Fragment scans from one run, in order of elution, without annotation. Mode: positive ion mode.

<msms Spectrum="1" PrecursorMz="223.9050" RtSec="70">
<Mz>125.1155 135.0847 138.9977 147.0843 148.9833 150.0968 154.8653 162.8654 164.9903 177.9281 178.1506 178.9263 179.9475 180.9256 191.0146 194.9929 204.1466 207.0844</Mz>
<abundance>25.0 40.6 35.3 8.5 37.2 16.3 34.2 18.4 17.1 21.1 26.1 8.0 27.6 8.8 100.0 29.6 15.0 9.5</abundance>
</msms>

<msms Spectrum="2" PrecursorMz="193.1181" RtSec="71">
<Mz>129.0844 130.9680 132.9307 134.9910 146.0840 146.8865 147.1185 148.9281 162.9920 163.1299 163.8960 175.0275 175.2206</Mz>
<abundance>5.4 8.6 4.0 5.6 5.2 4.2 6.9 4.4 100.0 34.2 4.6 23.0 10.6</abundance>
</msms>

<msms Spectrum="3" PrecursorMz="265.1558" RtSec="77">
<Mz>111.0187 121.1469 145.0431 147.1782 162.0374 175.0553 186.0148 198.9071 204.1153 215.0537 216.0530 221.0202 221.7718 236.0400 245.9905 246.1856 246.9407 253.2823</Mz>
<abundance>11.7 24.5 19.6 11.2 34.2 19.7 12.7 17.8 41.5 13.6 12.1 15.4 10.9 22.1 22.1 15.7 100.0 12.5</abundance>
</msms>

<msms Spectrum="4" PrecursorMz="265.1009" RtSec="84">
<Mz>117.0528 145.0262 147.8969 161.9586 162.1935 176.8962 185.0655 186.9590 204.0490 207.0295 216.9638 220.9282 221.8970 226.1668 245.9950 246.8253 247.0248 247.9602</Mz>
<abundance>33.3 15.5 65.1 13.3 100.0 22.0 41.1 26.3 69.4 12.4 51.5 26.3 49.9 12.9 17.1 25.9 21.5 42.8</abundance>
</msms>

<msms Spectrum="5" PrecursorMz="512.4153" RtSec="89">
<Mz>145.0511 146.0856 163.0779 181.0736 224.9450 267.0233 378.9293 390.0218 390.4395 390.9194 391.4219 391.9748 433.1251 447.0258 459.0302 476.8530 478.9471 502.7986</Mz>
<abundance>11.5 6.1 100.0 5.6 5.6 6.0 9.4 6.5 7.1 34.8 5.5 7.7 6.4 7.8 21.9 9.9 10.2 23.2</abundance>
</msms>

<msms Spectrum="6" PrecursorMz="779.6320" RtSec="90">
<Mz>294.0397 321.9982 349.9977 354.0140 359.9246 366.0161 377.9552 385.9891 395.9727 428.0476 439.9565 457.9742 501.9079 519.5742 519.8927 537.5027 537.8281 538.0457</Mz>
<abundance>14.8 16.2 21.5 11.1 11.7 22.8 37.3 10.0 15.9 9.9 43.9 11.7 35.0 16.5 32.1 44.1 100.0 27.9</abundance>
</msms>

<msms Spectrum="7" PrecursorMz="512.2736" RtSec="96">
<Mz>145.0920 163.0177 221.8969 223.0632 266.0234 267.0452 312.0798 379.0138 389.9380 390.8553 391.0678 391.8990 447.0157 447.9751 449.0159 459.0500 477.0386 503.0160</Mz>
<abundance>32.9 100.0 15.5 22.7 21.9 22.1 18.0 20.8 32.0 30.6 25.7 19.1 19.8 38.7 89.6 34.4 19.4 21.0</abundance>
</msms>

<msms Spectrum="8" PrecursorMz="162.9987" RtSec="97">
<Mz>104.9977 121.1043 133.0636 134.1781 135.0311 142.9895 143.9912 145.0364</Mz>
<abundance>18.1 20.6 100.0 16.8 86.9 27.5 6.2 61.7</abundance>
</msms>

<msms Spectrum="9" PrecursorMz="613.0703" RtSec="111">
<Mz>238.9549 309.0865 325.0696 326.0478 327.0969 335.0550 337.0435 351.0069 353.0433 355.0537 363.0453 380.9998 398.9879 435.0003 435.3006 435.5016 435.8425 436.8745</Mz>
<abundance>34.0 32.8 53.6 17.3 37.7 24.4 45.5 43.1 100.0 30.8 38.8 35.6 17.3 26.5 30.0 22.6 26.1 15.2</abundance>
</msms>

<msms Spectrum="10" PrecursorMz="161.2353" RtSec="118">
<Mz>101.0705 133.1166 141.0609 141.8625 151.9908</Mz>
<abundance>21.3 100.0 32.3 21.4 17.0</abundance>
</msms>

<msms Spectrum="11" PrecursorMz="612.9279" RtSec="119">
<Mz>211.0123 239.0182 309.0429 323.0724 325.0276 327.0738 337.0163 351.0131 353.0589 354.0093 355.0651 363.0389 381.0430 434.7704 435.0129 435.2342 435.5301 435.7498</Mz>
<abundance>23.1 68.3 39.3 32.5 73.7 32.7 38.2 50.3 100.0 28.3 44.4 32.7 62.0 37.8 23.1 24.0 26.1 22.7</abundance>
</msms>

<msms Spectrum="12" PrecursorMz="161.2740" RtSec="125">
<Mz>105.1204 121.0837 133.1085 134.1468 141.9474 142.9835</Mz>
<abundance>20.1 7.6 15.5 9.9 100.0 11.2</abundance>
</msms>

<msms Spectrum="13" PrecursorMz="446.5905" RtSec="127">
<Mz>149.0094 161.0156 205.0029 249.9123 250.9487 260.9499 278.9295 335.0349 366.9588 374.1026 380.9657 381.9477 385.0063 391.0412 392.9895 427.0320 427.9915 428.9892</Mz>
<abundance>54.9 30.0 57.3 34.1 58.3 37.7 56.2 61.8 42.2 33.3 79.2 49.3 28.1 69.2 65.3 56.4 30.1 100.0</abundance>
</msms>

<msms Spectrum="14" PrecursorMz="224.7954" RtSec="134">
<Mz>135.0226 137.0240 137.1802 139.0099 147.1468 151.0482 161.0014 161.8964 163.0569 163.9035 164.9287 179.0226 194.9906 204.0269 205.0721 206.8999 209.0082 222.8655</Mz>
<abundance>8.1 9.2 6.6 100.0 11.3 43.5 11.8 5.0 10.8 5.3 5.4 14.4 10.3 6.1 19.3 15.1 6.1 7.8</abundance>
</msms>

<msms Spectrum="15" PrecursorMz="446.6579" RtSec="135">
<Mz>148.9774 234.9965 261.0020 278.9484 333.0385 335.0956 372.9594 382.0652 382.9949 384.9954 391.1128 410.9240 415.0086 426.9979 427.9458 428.9699 430.0257 430.9774</Mz>
<abundance>83.3 19.7 40.0 18.2 24.0 23.6 21.3 18.4 22.0 41.2 40.9 18.9 29.4 100.0 19.9 62.6 55.1 18.9</abundance>
</msms>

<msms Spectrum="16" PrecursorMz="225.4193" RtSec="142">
<Mz>121.0843 136.9959 139.0130 140.0171 141.1776 155.1388 161.0477 162.9987 165.0317 167.9596 181.0704 182.9286 188.9593 189.1552 192.9594 200.8772 205.1152 207.0927</Mz>
<abundance>18.7 87.3 100.0 10.7 10.2 10.5 14.1 47.5 25.9 12.7 13.3 9.9 15.3 10.3 43.6 16.5 10.8 20.5</abundance>
</msms>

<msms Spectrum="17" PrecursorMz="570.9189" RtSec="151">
<Mz>221.0164 297.0126 298.0213</Mz>
<abundance>19.4 100.0 11.7</abundance>
</msms>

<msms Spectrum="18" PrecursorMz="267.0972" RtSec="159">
<Mz>125.1471 137.1471 183.0241 196.1468 196.9998 203.0183 209.0572 219.0443 223.0556 237.0632 241.0219 246.8429 247.0750 247.2663 248.1322 249.2053 250.9906 252.8980</Mz>
<abundance>18.7 11.7 22.2 8.4 100.0 9.8 18.2 13.6 26.9 12.0 7.6 13.1 44.6 14.6 12.3 13.4 12.0 8.9</abundance>
</msms>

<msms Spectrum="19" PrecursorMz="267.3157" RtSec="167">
<Mz>141.9610 149.9593 151.0001 165.1263 175.1490 180.9593 182.9826 187.0113 196.0530 197.0640 219.2605 222.9044 233.0778 235.9320 246.9704 247.1920 249.0556 251.0218</Mz>
<abundance>7.7 7.4 15.6 6.2 11.1 12.8 17.3 11.6 7.3 100.0 7.7 7.0 7.8 12.9 8.8 13.8 26.1 6.6</abundance>
</msms>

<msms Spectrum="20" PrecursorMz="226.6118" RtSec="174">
<Mz>111.1154 126.0843 132.9658 136.8885 141.0327 155.0533 156.0843 165.0053 165.9387 169.0818 182.9959 183.1657 192.9702 193.1941 199.1499 206.9509 207.8517 209.0889</Mz>
<abundance>3.6 4.8 8.0 7.6 4.6 5.2 4.4 100.0 5.3 4.1 20.6 5.8 10.4 3.3 5.2 5.0 3.3 4.6</abundance>
</msms>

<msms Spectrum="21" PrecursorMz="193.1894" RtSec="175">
<Mz>107.0197 119.0512 121.0819 132.9585 172.9909 174.0443 175.0219</Mz>
<abundance>35.7 19.1 21.2 31.6 100.0 3.4 82.3</abundance>
</msms>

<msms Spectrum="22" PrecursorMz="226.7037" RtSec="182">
<Mz>108.8964 109.0936 134.0840 138.8940 148.9963 155.1009 165.0307 166.0220 179.0678 180.9277 182.9769 190.9593 192.8881 196.9901 198.0841 207.0981 208.0218 208.9473</Mz>
<abundance>21.3 13.5 13.4 23.1 23.9 36.6 100.0 20.9 81.5 15.1 21.6 17.4 75.6 19.7 20.8 28.7 46.6 41.6</abundance>
</msms>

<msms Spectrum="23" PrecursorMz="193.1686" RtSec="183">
<Mz>144.8954 149.0213 170.8971 174.0081 174.2225 175.0874</Mz>
<abundance>28.4 41.9 51.7 100.0 40.9 75.8</abundance>
</msms>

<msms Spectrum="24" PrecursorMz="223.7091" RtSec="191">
<Mz>117.1157 119.0659 134.9782 144.9276 146.9572 156.9544 161.9605 163.0220 164.8658 165.1174 176.9271 178.1154 180.1468 180.9581 203.2096 203.8971 205.0492 221.8287</Mz>
<abundance>55.9 25.5 86.3 52.0 19.3 10.0 7.8 69.5 46.7 60.3 21.5 30.0 89.3 21.5 55.9 40.6 100.0 11.1</abundance>
</msms>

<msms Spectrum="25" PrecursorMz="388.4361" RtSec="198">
<Mz>177.0248 179.0444 192.9888 352.0517 353.0187 369.1373 370.0585 371.0199 372.0276</Mz>
<abundance>3.3 4.5 11.7 4.8 3.3 3.1 100.0 52.2 5.2</abundance>
</msms>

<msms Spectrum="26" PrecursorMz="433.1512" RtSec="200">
<Mz>191.0143 202.9070 204.0051 206.9436 221.0151 222.0428 227.0893 228.0717 235.0034 236.0090 253.0077 263.1570 326.0234 347.0992 413.0536 413.9229 415.0235 417.9905</Mz>
<abundance>11.4 6.4 6.0 7.7 100.0 14.0 47.6 10.9 64.9 15.1 10.7 6.1 5.0 5.1 8.3 8.3 8.6 5.4</abundance>
</msms>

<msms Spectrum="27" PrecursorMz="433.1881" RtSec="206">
<Mz>203.0309 220.0379 221.0306 221.9709 227.1650 228.0755 235.0355 236.0539 248.9559 252.9988 254.0235 387.8357 396.0255 402.1012 415.0900 415.9969 417.1415 427.9643</Mz>
<abundance>46.8 12.8 69.4 16.5 44.8 18.8 100.0 23.4 36.0 41.4 17.2 15.7 18.0 13.4 33.8 34.3 20.7 13.3</abundance>
</msms>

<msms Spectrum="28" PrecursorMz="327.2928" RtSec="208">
<Mz>133.0553 177.0794 207.0245 221.0593 235.0834 239.0975 253.0377 266.0342 267.1149 271.0324 272.1459 281.0800 283.0938 284.1796 299.0331 308.0724 308.9732 313.3657</Mz>
<abundance>100.0 30.1 6.4 19.3 4.8 14.2 5.0 5.8 6.5 17.0 6.7 9.2 18.2 5.0 6.2 4.4 10.7 4.3</abundance>
</msms>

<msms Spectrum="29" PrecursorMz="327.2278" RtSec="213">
<Mz>133.0605 226.8344 235.0516 237.1493 239.1091 252.9849 271.1402 272.0783 280.1385 281.0540 283.0183 290.9881 298.8293 299.0056 307.0835 308.1436 309.0432 311.1449</Mz>
<abundance>46.9 20.1 39.9 20.5 29.7 42.4 71.1 28.8 21.0 100.0 16.7 19.2 20.7 23.4 17.2 27.2 60.7 20.3</abundance>
</msms>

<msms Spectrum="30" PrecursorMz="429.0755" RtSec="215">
<Mz>163.0568 216.9329 220.9619 225.1333 227.0269 235.0006 236.0141 260.9225 311.0352 327.2015 384.0339 384.9597 392.9319 409.0185 409.8889 411.0081 412.0079 413.0697</Mz>
<abundance>5.8 9.7 9.0 7.9 10.9 66.9 6.9 5.0 5.7 8.0 6.4 9.7 6.3 11.2 5.4 100.0 21.4 6.0</abundance>
</msms>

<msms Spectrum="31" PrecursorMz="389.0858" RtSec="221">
<Mz>177.0408 179.0208 192.9973 194.0742 195.1031 238.9756 283.0234 290.9787 307.1201 309.0291 325.1033 327.0302 343.0459 353.0541 369.0981 370.0896 371.0370 372.0317</Mz>
<abundance>11.3 19.1 44.7 7.3 5.6 8.4 7.1 4.6 4.8 7.7 7.1 6.2 4.1 9.7 9.6 16.3 100.0 24.5</abundance>
</msms>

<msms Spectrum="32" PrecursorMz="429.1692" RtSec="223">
<Mz>162.9882 216.9897 220.9956 235.0436 249.0764 327.2097 367.0035 370.0532 383.0634 384.9714 386.0019 393.0244 395.0205 409.0440 409.9905 411.0098 412.0205 413.0452</Mz>
<abundance>7.9 10.8 20.2 12.7 7.3 26.5 8.4 6.3 7.0 33.1 7.3 18.4 6.1 5.8 8.6 100.0 29.9 17.0</abundance>
</msms>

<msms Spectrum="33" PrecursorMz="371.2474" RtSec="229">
<Mz>131.0526 133.0727 177.0595 221.0646 239.0393 249.0497 265.0120 283.0853 284.0960 299.0677 327.1202 335.0392 352.1682 353.0745 353.9920 354.2330 355.0319 355.9099</Mz>
<abundance>5.2 100.0 82.4 22.5 7.6 4.5 6.7 29.1 6.5 4.5 25.4 8.7 11.2 15.4 10.6 4.2 7.9 5.8</abundance>
</msms>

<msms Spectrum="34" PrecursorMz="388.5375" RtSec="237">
<Mz>177.0222 193.0004 195.0428 210.9798 220.9977 223.0767 237.0480 239.0164 255.0125 265.0598 267.0085 281.0477 283.0040 309.0166 325.0485 353.0371 369.0586 371.0186</Mz>
<abundance>44.8 53.4 15.7 12.9 12.5 11.6 12.9 42.7 12.5 15.3 27.4 17.9 18.6 18.1 27.5 71.6 12.5 100.0</abundance>
</msms>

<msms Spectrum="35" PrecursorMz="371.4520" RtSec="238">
<Mz>177.0014 181.0359 223.0212 237.1620 239.0072 265.0455 279.0751 283.0325 292.9807 306.9384 309.0400 310.9791 325.0293 327.1110 335.0395 353.0027 354.0678 355.0044</Mz>
<abundance>55.7 18.4 23.8 13.8 13.7 30.2 14.3 21.6 15.9 21.6 16.3 18.7 34.7 13.8 26.1 100.0 61.9 32.1</abundance>
</msms>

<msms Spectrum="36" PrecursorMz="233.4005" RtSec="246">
<Mz>100.9546 121.1466 145.0514 146.9594 154.9798 170.1110 172.9589 174.9594 177.1461 187.1777 205.0215 217.9588 230.8999</Mz>
<abundance>7.1 57.3 30.2 37.4 4.1 7.4 82.8 37.2 11.5 47.2 17.9 23.9 100.0</abundance>
</msms>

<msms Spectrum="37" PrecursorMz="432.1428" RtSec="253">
<Mz>192.9846 203.0468 218.9963 221.0185 222.0316 234.9796 236.0438 249.0016 253.0200 385.0197 385.9568 396.9808 400.0323 412.0585 413.0876 414.0696 415.1285 416.1095</Mz>
<abundance>19.0 19.9 25.2 100.0 17.6 40.0 20.7 31.4 15.2 17.8 13.5 17.8 15.2 27.6 46.0 40.0 87.5 13.3</abundance>
</msms>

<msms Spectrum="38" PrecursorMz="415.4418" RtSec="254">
<Mz>205.0106 219.0393 220.0273 221.0150 223.0517 234.9879 237.0717 271.0367 352.9606 368.0487 373.0435 380.0372 380.9100 384.0926 396.0916 397.0560 398.0310 399.0546</Mz>
<abundance>15.3 60.1 18.2 34.2 14.3 11.9 28.4 23.2 11.9 18.2 33.5 14.2 16.7 12.9 36.2 100.0 39.9 37.3</abundance>
</msms>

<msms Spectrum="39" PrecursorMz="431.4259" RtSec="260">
<Mz>219.0003 221.0507 222.0936 222.9962 235.0111 251.0020 253.0086 314.0672 347.0210 348.9707 382.0779 385.0306 386.0125 396.0020 411.9948 413.0357 414.0698 415.0841</Mz>
<abundance>61.8 100.0 11.2 33.3 52.7 11.7 11.5 12.0 15.5 13.9 25.0 13.2 37.8 11.6 30.6 46.8 56.6 42.8</abundance>
</msms>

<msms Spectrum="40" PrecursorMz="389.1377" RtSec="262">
<Mz>177.0021 179.0619 192.9989 195.0889 221.0444 239.0301 255.0627 267.0228 283.0214 308.9993 327.0476 343.0518 345.0195 353.0354 368.9980 370.0479 371.0624 372.0172</Mz>
<abundance>10.7 18.3 33.1 11.1 7.9 13.0 10.2 9.7 10.5 13.6 16.1 8.1 9.8 15.2 21.3 12.0 100.0 12.1</abundance>
</msms>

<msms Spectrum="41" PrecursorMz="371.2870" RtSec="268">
<Mz>121.0462 149.0601 177.0363 178.0164 181.0524 251.0160 283.0338 289.0340 292.9903 299.0067 307.0142 311.0287 317.0430 324.9972 335.0169 343.0132 352.9961</Mz>
<abundance>6.0 13.0 100.0 10.6 4.3 3.4 3.5 6.0 3.4 5.8 5.2 3.7 4.8 7.0 12.7 4.3 17.1</abundance>
</msms>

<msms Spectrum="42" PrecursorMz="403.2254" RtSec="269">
<Mz>161.0241 177.0595 179.0543 192.9917 207.0773 209.0263 307.0360 308.9628 319.0125 325.0434 335.0013 343.0732 353.0137 359.0622 366.9276 370.0975 371.0109 385.0572</Mz>
<abundance>15.4 24.8 100.0 66.2 18.8 27.1 24.4 15.1 18.8 33.8 24.5 40.2 33.2 35.7 17.6 15.5 85.6 61.2</abundance>
</msms>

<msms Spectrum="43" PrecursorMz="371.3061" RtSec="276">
<Mz>121.0277 149.0452 177.0138 177.9871 193.0395 265.0034 283.0811 285.0206 293.0175 299.0573 307.0284 325.0130 335.0417 336.0310 343.0058 352.9937 354.0531 355.0587</Mz>
<abundance>4.4 10.8 100.0 8.9 5.1 6.3 5.1 4.0 4.7 6.9 7.4 5.4 12.9 4.0 14.2 15.2 7.6 4.0</abundance>
</msms>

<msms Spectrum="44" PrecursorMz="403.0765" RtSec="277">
<Mz>176.9977 179.0361 192.9967 209.0219 325.0414 341.0330 343.0380 357.0589 359.0681 364.0489 366.9565 369.0349 370.0191 371.0286 372.0661 383.0475 384.0408 385.0078</Mz>
<abundance>18.8 69.8 67.5 15.9 27.4 14.4 21.5 20.6 42.1 15.4 20.0 24.1 18.1 100.0 19.5 22.7 28.8 54.8</abundance>
</msms>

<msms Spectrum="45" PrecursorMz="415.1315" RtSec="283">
<Mz>202.9940 216.9966 219.0181 220.0552 220.9971 222.0012 232.9610 234.0376 235.0188 355.0022 395.0683 396.9827 398.0928 399.0089</Mz>
<abundance>19.2 11.8 23.6 5.2 100.0 14.6 16.1 4.8 6.6 4.1 8.6 8.7 5.5 7.6</abundance>
</msms>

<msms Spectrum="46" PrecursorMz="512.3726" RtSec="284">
<Mz>208.0137 299.0989 322.8658 326.0581 327.0872 355.1030 370.1371 371.0675 429.0150 450.1683 451.1437 468.1314 469.1368 470.0833 493.0322 494.1429 495.1283 496.0897</Mz>
<abundance>7.7 8.3 5.7 11.0 8.1 31.0 28.7 7.8 8.4 28.2 6.9 100.0 24.9 6.0 11.6 74.5 35.3 9.6</abundance>
</msms>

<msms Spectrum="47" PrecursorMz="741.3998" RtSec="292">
<Mz>211.0190 225.1059 234.9858 235.9763 240.0539 252.9845 269.2424 281.0817 282.1597 290.7433 313.0093 325.7986 327.0060 335.0781 343.0095 519.9906 697.0247 697.8386</Mz>
<abundance>10.8 12.2 13.3 23.2 11.0 9.1 11.0 12.9 11.4 9.0 7.8 11.2 100.0 13.8 27.7 10.2 29.2 13.6</abundance>
</msms>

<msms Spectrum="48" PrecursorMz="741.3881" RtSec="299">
<Mz>207.0816 211.0794 225.0370 235.0623 237.0188 239.0269 253.0490 263.0207 269.0478 281.0490 282.0468 291.0016 298.9964 326.9827 355.0421 371.0629 696.9995 697.9843</Mz>
<abundance>7.0 14.4 22.9 42.3 5.6 27.7 51.9 21.2 6.0 100.0 14.0 12.4 24.8 23.9 15.4 12.0 27.7 11.2</abundance>
</msms>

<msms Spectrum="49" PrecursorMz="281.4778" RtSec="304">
<Mz>179.0577 207.0181 211.0167 221.9572 225.0307 226.0923 232.9800 234.2109 235.0197 236.0105 239.0338 240.0706 251.9790 253.0173 254.0028 262.0256 263.0150 264.0336</Mz>
<abundance>3.3 6.2 22.2 3.7 24.1 3.8 4.1 3.3 79.6 11.5 28.0 3.9 5.4 100.0 18.4 6.7 45.7 9.9</abundance>
</msms>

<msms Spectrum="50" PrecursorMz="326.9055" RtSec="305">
<Mz>207.0083 218.9826 225.0535 227.0721 235.0641 237.0071 238.9523 250.9711 252.9975 263.0652 265.0396 271.0353 280.9853 283.0764 296.9813 298.9813 306.9398 309.0032</Mz>
<abundance>19.5 18.6 30.8 20.5 34.3 51.1 16.2 17.1 79.6 27.1 36.8 32.6 93.9 16.1 24.3 100.0 41.6 46.9</abundance>
</msms>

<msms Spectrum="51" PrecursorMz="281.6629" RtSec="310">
<Mz>194.0425 197.0156 211.0105 212.0285 220.8914 222.9614 224.9980 226.0779 235.0488 236.0263 237.0669 239.0270 239.9917 253.0398 254.0441 263.0231 264.0438</Mz>
<abundance>3.3 8.5 12.7 7.0 3.5 4.0 21.8 4.8 40.4 5.0 6.4 26.4 5.6 100.0 18.1 29.8 5.0</abundance>
</msms>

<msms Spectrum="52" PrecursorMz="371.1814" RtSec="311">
<Mz>177.0095 181.0540 193.0100 223.0677 237.0765 239.0022 269.1144 278.9802 281.0361 285.0216 298.9893 307.0340 313.0397 325.0419 327.0203 335.0278 343.0263 353.0383</Mz>
<abundance>46.6 21.3 17.9 16.5 11.2 16.0 19.7 13.7 12.6 11.8 28.5 28.4 12.3 16.3 20.1 41.3 100.0 50.4</abundance>
</msms>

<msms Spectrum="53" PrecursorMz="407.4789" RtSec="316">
<Mz>193.0382 221.0582 227.0692 239.0443 249.0054 256.9810 267.0235 274.9832 284.9876 298.9868 300.9945 302.9796 304.9877 318.9962 320.9551 325.0764 344.9503 346.9911</Mz>
<abundance>100.0 10.7 12.0 15.1 17.1 27.8 11.6 28.7 25.4 18.8 14.3 36.4 10.9 10.9 31.1 12.6 16.6 10.4</abundance>
</msms>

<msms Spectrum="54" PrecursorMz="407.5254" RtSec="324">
<Mz>193.0234 216.9694 221.0181 227.0545 238.9961 249.0140 256.9415 267.0372 274.9800 284.9857 299.0078 302.9596 320.9557 325.0191 335.0330 344.9202 346.9603 357.0291</Mz>
<abundance>100.0 24.2 19.0 26.5 14.6 14.1 25.7 18.6 31.0 40.1 18.3 35.1 48.9 15.0 16.5 14.0 20.6 28.2</abundance>
</msms>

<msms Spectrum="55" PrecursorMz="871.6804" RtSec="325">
<Mz>408.9611 410.9300 435.0511 437.2292 444.9641 446.9618 448.9826 465.0576 480.9500 485.1146 659.9614 674.0836 675.0513 676.0512 678.0380 851.2213 852.0176 852.8597</Mz>
<abundance>47.7 20.9 26.9 26.8 21.4 100.0 29.1 19.3 21.8 22.7 20.0 22.2 37.3 26.6 19.8 19.5 21.0 28.9</abundance>
</msms>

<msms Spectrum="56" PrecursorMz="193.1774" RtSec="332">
<Mz>109.0216 137.0532 175.1781 176.1901</Mz>
<abundance>63.6 60.0 77.2 100.0</abundance>
</msms>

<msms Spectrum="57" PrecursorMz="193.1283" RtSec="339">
<Mz>145.0843 174.9974</Mz>
<abundance>100.0 46.3</abundance>
</msms>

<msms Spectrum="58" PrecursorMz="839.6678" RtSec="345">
<Mz>332.0420 350.0210 351.0522 368.0313 369.0415 777.2095 795.2820 821.2294 822.2054</Mz>
<abundance>3.7 30.1 8.6 100.0 19.0 5.8 5.0 12.4 4.0</abundance>
</msms>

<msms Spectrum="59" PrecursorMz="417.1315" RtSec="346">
<Mz>223.0150 224.0091 225.1118 295.0377 311.0943 321.0479 322.9666 323.1288 339.0510 355.0291 357.0475 379.1189 384.9904 386.0347 397.1631 398.1030 399.0749 400.0092</Mz>
<abundance>100.0 19.5 9.4 7.0 6.6 6.8 6.1 5.7 11.7 9.9 6.6 9.2 32.1 5.2 29.2 14.7 47.9 9.6</abundance>
</msms>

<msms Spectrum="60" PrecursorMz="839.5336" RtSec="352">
<Mz>322.0995 332.0635 348.0313 349.0093 350.0684 351.0244 366.0476 367.0734 368.0762 369.0583 775.2703 777.2501 793.2108 794.2010 819.2230 820.2245 821.2243 822.1830</Mz>
<abundance>4.8 4.2 10.9 4.1 29.2 6.1 100.0 18.8 75.5 12.7 3.6 5.1 14.2 4.0 22.0 11.2 14.0 7.9</abundance>
</msms>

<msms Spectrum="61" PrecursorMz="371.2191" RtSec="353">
<Mz>177.0175 197.0645 207.0251 209.0294 225.0526 235.0250 237.0222 239.0540 252.0066 253.0111 253.9928 263.0094 281.0572 282.0433 298.9745 309.0239 310.0313 327.0099</Mz>
<abundance>60.7 33.9 18.9 18.8 44.7 29.7 23.4 30.1 15.9 62.6 16.9 18.6 52.6 16.7 15.4 100.0 18.7 65.3</abundance>
</msms>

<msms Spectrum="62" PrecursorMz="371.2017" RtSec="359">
<Mz>149.0401 176.9777 193.0557 222.9980 237.0601 251.0405 253.0245 263.0481 279.0575 281.0255 293.0686 307.0079 309.0728 324.9324 327.0210 335.0348 343.0396 353.0203</Mz>
<abundance>17.5 100.0 18.8 25.0 14.3 13.0 18.7 13.0 31.2 26.0 17.6 34.5 38.5 15.5 27.1 38.8 24.4 68.4</abundance>
</msms>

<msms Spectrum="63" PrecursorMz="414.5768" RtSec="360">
<Mz>219.0345 220.9913 223.0362 237.0479 283.0136 333.1423 341.0116 355.1278 359.1363 361.1195 368.9673 377.1155 379.1000 383.0588 395.0952 396.1242 397.2179 398.1132</Mz>
<abundance>35.0 23.9 40.5 16.6 15.7 18.4 14.4 21.0 25.6 18.9 21.2 56.6 38.4 18.2 100.0 39.8 86.3 15.3</abundance>
</msms>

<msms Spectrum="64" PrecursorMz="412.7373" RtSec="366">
<Mz>189.0102 192.9619 200.9945 217.0494 219.0125 219.9651 221.0881 279.1661 307.0956 337.2136 355.1116 359.0763 365.9120 377.0961 383.0189 393.1313 394.0475 395.1655</Mz>
<abundance>7.2 16.9 6.5 8.8 100.0 6.4 6.9 6.7 8.4 6.7 7.9 6.7 5.8 9.9 15.4 17.3 7.6 47.9</abundance>
</msms>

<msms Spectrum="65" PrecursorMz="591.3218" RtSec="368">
<Mz>397.0458 398.0818 399.0421 427.0249 547.0012 563.0509</Mz>
<abundance>100.0 22.9 10.8 3.5 5.3 7.4</abundance>
</msms>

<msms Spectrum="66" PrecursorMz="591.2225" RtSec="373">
<Mz>220.9922 396.0385 397.0495 398.0612 399.0784 547.0552 558.9907 572.0128 573.0123 574.0659 575.0093</Mz>
<abundance>4.6 4.7 100.0 26.1 13.0 12.1 3.8 3.4 3.1 5.1 3.5</abundance>
</msms>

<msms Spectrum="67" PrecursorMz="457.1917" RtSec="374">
<Mz>262.0602 265.0175 337.1009 338.1296 358.2161 379.1034 395.9871 419.1612 422.1823 425.0399 427.8442 428.8805 437.1939 438.2125 438.9531 439.1770 440.0223 440.2823</Mz>
<abundance>20.6 100.0 27.1 17.1 15.3 19.3 15.2 19.8 20.1 17.1 24.3 17.3 43.4 70.6 46.5 31.4 19.9 34.9</abundance>
</msms>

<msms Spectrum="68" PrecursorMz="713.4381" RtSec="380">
<Mz>327.0595 352.0948 365.1326 398.0427 399.0571 427.0879 451.1363 477.1267 495.1137 496.1119 564.0374 574.1040 651.1238 652.0721 669.1430 670.1257 695.1375 696.1113</Mz>
<abundance>5.6 7.5 5.2 25.7 5.9 5.1 16.0 13.4 100.0 15.3 5.3 6.3 21.1 11.4 50.7 16.8 43.5 15.1</abundance>
</msms>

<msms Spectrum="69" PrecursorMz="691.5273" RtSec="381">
<Mz>219.1664 272.0512 316.0700 317.0263 376.0786 387.0600 388.0575 438.0037 473.0985 528.0714 529.0953 534.1048 535.1799 536.1790 552.0889 628.0873 673.1487 674.0977</Mz>
<abundance>5.1 15.1 100.0 17.8 6.9 57.7 8.8 3.2 5.1 15.8 3.9 45.7 13.8 4.0 7.3 3.2 34.9 12.4</abundance>
</msms>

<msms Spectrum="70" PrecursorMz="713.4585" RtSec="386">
<Mz>327.0833 398.1452 399.1178 451.1560 477.1059 494.1443 495.1739 496.1310 497.1818 574.1014 651.1613 652.1694 669.1610 670.1013 671.1571 695.1555 696.1371 697.0612</Mz>
<abundance>3.8 22.4 5.5 10.6 4.5 6.2 100.0 17.5 4.6 5.0 28.6 7.3 36.7 13.0 4.9 29.3 15.1 3.7</abundance>
</msms>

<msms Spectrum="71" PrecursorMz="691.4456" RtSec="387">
<Mz>272.1266 286.9156 316.0835 376.0855 387.0643 388.1510 405.0259 478.1150 498.1917 528.1035 534.0547 534.9828 552.0272 581.7101 672.0748 673.1539 673.8683 674.2102</Mz>
<abundance>6.3 4.8 79.3 9.9 100.0 10.7 5.4 3.2 3.5 16.4 23.2 4.7 4.8 3.8 6.8 16.1 3.6 6.1</abundance>
</msms>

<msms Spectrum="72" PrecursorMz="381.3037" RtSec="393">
<Mz>187.1039 235.1227 251.1725 253.1573 254.1857 271.0912 281.1023 293.1658 299.1395 307.0940 317.1255 327.2330 335.1885 345.1787 346.1945 362.0719 363.1829 364.1443</Mz>
<abundance>5.7 8.0 7.5 15.0 6.1 11.4 13.5 6.8 29.8 5.9 6.5 6.9 9.8 21.4 6.4 5.7 100.0 18.5</abundance>
</msms>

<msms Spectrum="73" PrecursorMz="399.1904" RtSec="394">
<Mz>281.1389 299.0999 309.1893 317.2261 321.1031 343.1653 345.1963 353.0921 353.2784 361.1777 363.1722 379.1789 380.1812 381.2000 382.1741</Mz>
<abundance>4.5 8.5 4.3 4.2 4.2 3.5 4.4 4.5 3.5 5.1 26.1 19.2 5.8 100.0 23.9</abundance>
</msms>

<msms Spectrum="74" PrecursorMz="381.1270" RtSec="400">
<Mz>319.1269 333.1497 334.0354 343.1704 345.1791 348.0553 361.1423 362.1608 363.1728</Mz>
<abundance>4.7 3.0 3.6 10.0 4.5 3.1 100.0 26.8 15.4</abundance>
</msms>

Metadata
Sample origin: Fungi
Instrument: amaZon X
Preparation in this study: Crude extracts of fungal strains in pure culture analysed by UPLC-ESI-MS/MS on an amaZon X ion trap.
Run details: setting: root endosphere isolate; method: UPLC-ESI-MS/MS, amaZon X; material: crude extract of pure fungal culture
Data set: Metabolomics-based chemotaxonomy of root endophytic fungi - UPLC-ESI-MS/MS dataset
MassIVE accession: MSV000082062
